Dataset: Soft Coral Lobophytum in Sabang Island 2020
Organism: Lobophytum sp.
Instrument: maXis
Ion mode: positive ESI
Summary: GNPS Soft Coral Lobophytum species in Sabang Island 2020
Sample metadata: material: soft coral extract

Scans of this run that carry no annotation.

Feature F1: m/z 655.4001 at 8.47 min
strong (>30%): 337.1667 338.1746 339.1830 341.1986 355.1796 653.4133 655.4044
medium (5-30%): 84.9949 161.0711 255.1234 323.1495 325.1316 340.1877 342.1992 343.2142 353.1643 356.1843 357.1950 371.1742 373.1930 403.2014 639.4230

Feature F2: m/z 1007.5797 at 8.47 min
strong (>30%): 1007.5776
weak (<5%): 317.1978 337.1699 339.1801 355.1779 357.1880 369.1600 371.1752 373.1877 389.1837 657.3857 657.4302 671.3917 679.3335 687.3817 689.4012 691.4148 731.3666 732.3622 1003.6122 1004.6087 1005.6160

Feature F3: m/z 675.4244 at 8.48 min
strong (>30%): 339.1823 341.1986 355.1784 356.1826 357.1932 371.1742 373.1902 672.4027 672.4335 673.4266 675.4328
medium (5-30%): 325.1302 325.2002 327.2150 337.1702 340.1828 343.1800 343.2114 358.1975 373.2269 389.1873 547.5286

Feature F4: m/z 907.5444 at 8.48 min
strong (>30%): 907.5437
medium (5-30%): 659.3641
weak (<5%): 104.0778 132.0743 184.0514 313.2626 497.3076 538.5180 588.2338 589.2386 651.2994 652.3023 660.3707 698.4304 745.4895 746.4913 767.4716 851.5519 904.5895 905.5858

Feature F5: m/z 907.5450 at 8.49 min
strong (>30%): 907.5437
medium (5-30%): 659.3640
weak (<5%): 104.0755 132.0766 184.0519 207.9812 313.2595 314.2730 497.3077 538.5215 587.2330 651.2988 660.3635 661.3702 698.4224 745.4897 746.4942 767.4749 768.4817 851.5617 904.6089 905.5740

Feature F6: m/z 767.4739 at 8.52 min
strong (>30%): 767.4733
medium (5-30%): 184.0521 491.2581 517.2744
weak (<5%): 119.0562 133.0742 135.0896 145.0765 147.0917 159.0941 161.1083 185.0563 241.1774 243.0669 307.2149 333.2330 469.2794 489.2485 492.2619 493.2653 518.2772 519.2858

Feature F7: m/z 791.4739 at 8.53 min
strong (>30%): 791.4734
medium (5-30%): 184.0521 515.2585 517.2745
weak (<5%): 91.0061 104.0761 127.0122 132.0741 161.1088 185.0554 243.0682 333.2335 516.2627 518.2760 731.4990 788.5991 789.5220 789.5674

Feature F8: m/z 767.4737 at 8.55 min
strong (>30%): 184.0519 767.4733
medium (5-30%): 491.2585 517.2745
weak (<5%): 119.0556 121.0728 159.0938 161.1104 185.0540 239.1637 321.3048 333.2315 492.2612 493.2621 518.2784

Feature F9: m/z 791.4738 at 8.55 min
strong (>30%): 184.0522 791.4736
medium (5-30%): 515.2587 517.2743
weak (<5%): 104.0756 124.9724 132.0726 146.9549 243.0664 333.2293 428.3666 516.2629 518.2767 519.2782 731.5020 733.5103 788.5563 789.5266

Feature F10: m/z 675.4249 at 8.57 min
strong (>30%): 355.1790
medium (5-30%): 161.0710 163.0499 175.0877 232.1261 233.1310 327.1805 339.1826 341.1985 343.1783 356.1816 357.1914 371.1767 373.1903 449.2616 450.2661 657.4116 658.4225 673.4302 675.4232
weak (<5%): 340.1894 629.4157

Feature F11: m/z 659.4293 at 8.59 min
strong (>30%): 339.1850 341.1985 355.1788 356.1838 357.1958 371.1758 656.4050 657.4184 659.4296
medium (5-30%): 147.0915 327.1835 327.2141 340.1869 342.2038 343.2136 353.1649 358.1998 359.2087 372.1783 373.1856 641.4202 656.5634

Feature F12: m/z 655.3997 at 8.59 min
strong (>30%): 339.1826 341.1982 355.1792 371.1755 655.3996
medium (5-30%): 84.9938 107.0551 175.0873 255.1229 315.1823 323.1847 338.1770 340.1882 353.1655 356.1843 356.2134 357.1949 372.1752 373.1890 637.4059 652.4576 653.3845

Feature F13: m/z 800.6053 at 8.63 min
strong (>30%): 184.0522 800.6067
medium (5-30%): 104.0760 132.0747 185.0552 797.6284
weak (<5%): 124.9718 186.0554 798.6374

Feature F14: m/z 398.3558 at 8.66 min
strong (>30%): 142.0966 160.1091
medium (5-30%): 72.0073 143.1009
weak (<5%): 161.1122

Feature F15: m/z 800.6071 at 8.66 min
strong (>30%): 184.0520 800.6066
medium (5-30%): 104.0764 132.0750 185.0548 797.6262
weak (<5%): 309.2298 798.6292

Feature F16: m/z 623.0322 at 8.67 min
strong (>30%): 540.0043 623.0325
medium (5-30%): 331.9433 393.9630 413.9700 415.9639 455.9822 475.9894 477.9854 541.0054 558.0151
weak (<5%): 291.9269 338.1766 351.9501 457.9769 478.9848

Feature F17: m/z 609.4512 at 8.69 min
strong (>30%): 161.1089 333.2320 355.1789 609.4509
medium (5-30%): 107.0546 119.0563 121.0728 133.0743 135.0909 145.0753 147.0922 149.1085 157.0774 159.0930 171.0937 173.1108 175.1252 185.1105 241.1781 259.1918 334.2357 356.1819

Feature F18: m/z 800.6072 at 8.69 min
strong (>30%): 184.0524 800.6078
medium (5-30%): 104.0759 132.0744 185.0552 797.6295
weak (<5%): 186.0558 309.2314 797.5006 798.6363

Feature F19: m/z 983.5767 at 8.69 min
strong (>30%): 983.5748
medium (5-30%): 655.3352 731.3645
weak (<5%): 175.0523 184.0536 309.2387 315.1832 339.1776 347.1809 355.1774 371.1744 656.3334 666.3585 671.4026 673.4051 732.3653 793.4915 821.5144 979.6164 980.6664 981.5578 981.6128

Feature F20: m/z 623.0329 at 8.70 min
strong (>30%): 540.0038 623.0311
medium (5-30%): 331.9425 351.9515 393.9623 413.9724 415.9667 455.9840 475.9898 477.9849 541.0085 558.0146
weak (<5%): 289.9290 338.1770 353.9464 371.1725 373.9564 478.9849 559.0166

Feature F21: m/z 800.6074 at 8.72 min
strong (>30%): 184.0522 800.6080
medium (5-30%): 104.0758 185.0559 797.6294
weak (<5%): 132.0752 186.0564 798.6317

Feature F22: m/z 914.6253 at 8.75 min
strong (>30%): 257.2112 274.2391 275.2253 280.2501 376.3130 394.3238 554.4907 555.4951 572.5018 910.7204 911.5685 911.7225
medium (5-30%): 258.2141 292.2503 536.4821 556.5042 573.5041 734.5573 743.4734 896.6154 910.5610 912.7236

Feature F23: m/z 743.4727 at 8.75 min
strong (>30%): 184.0523 743.4733
medium (5-30%): 491.2578 493.2735
weak (<5%): 124.9705 135.0901 185.0545 309.2315 313.2575 323.2103 331.2211 428.3642 489.2402 492.2618 494.2798 495.2859 741.5682

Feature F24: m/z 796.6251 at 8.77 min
strong (>30%): 184.0520
medium (5-30%): 185.0552 793.4886 794.4932 796.6234
weak (<5%): 104.0761 491.2578

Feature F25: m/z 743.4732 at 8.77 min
strong (>30%): 184.0520 743.4720
medium (5-30%): 185.0556 491.2569 493.2725
weak (<5%): 371.1776 492.2634 495.2918

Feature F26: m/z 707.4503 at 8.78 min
strong (>30%): 689.4402 690.4442 705.4702 707.4494
medium (5-30%): 184.0528 189.1080 313.1653 327.1816 339.1822 355.1761 359.2838 371.1743 371.2090 387.2040 397.0935 403.2061 448.3279 675.4211 676.4266 691.4457 704.4851 704.5824

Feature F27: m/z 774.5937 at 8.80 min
strong (>30%): 184.0521 774.5905
medium (5-30%): 104.0760 185.0556
weak (<5%): 132.0749 772.6213

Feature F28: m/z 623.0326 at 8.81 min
strong (>30%): 540.0044 623.0308
medium (5-30%): 289.9321 331.9419 351.9504 393.9641 413.9693 415.9662 455.9833 457.9774 475.9902 477.9845 541.0052 558.0149
weak (<5%): 269.9201 373.9577 478.9801

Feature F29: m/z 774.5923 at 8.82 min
strong (>30%): 184.0520 774.5924
medium (5-30%): 104.0758 185.0554
weak (<5%): 124.9721 132.0738 771.4986 772.6208

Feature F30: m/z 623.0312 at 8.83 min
strong (>30%): 540.0035 623.0311
medium (5-30%): 331.9448 351.9516 371.1743 393.9629 413.9699 415.9651 455.9831 475.9904 477.9846 541.0045 558.0141
weak (<5%): 269.9268 289.9301 291.9277 297.1927 333.9365 373.9541 457.9771 559.0126 621.4275
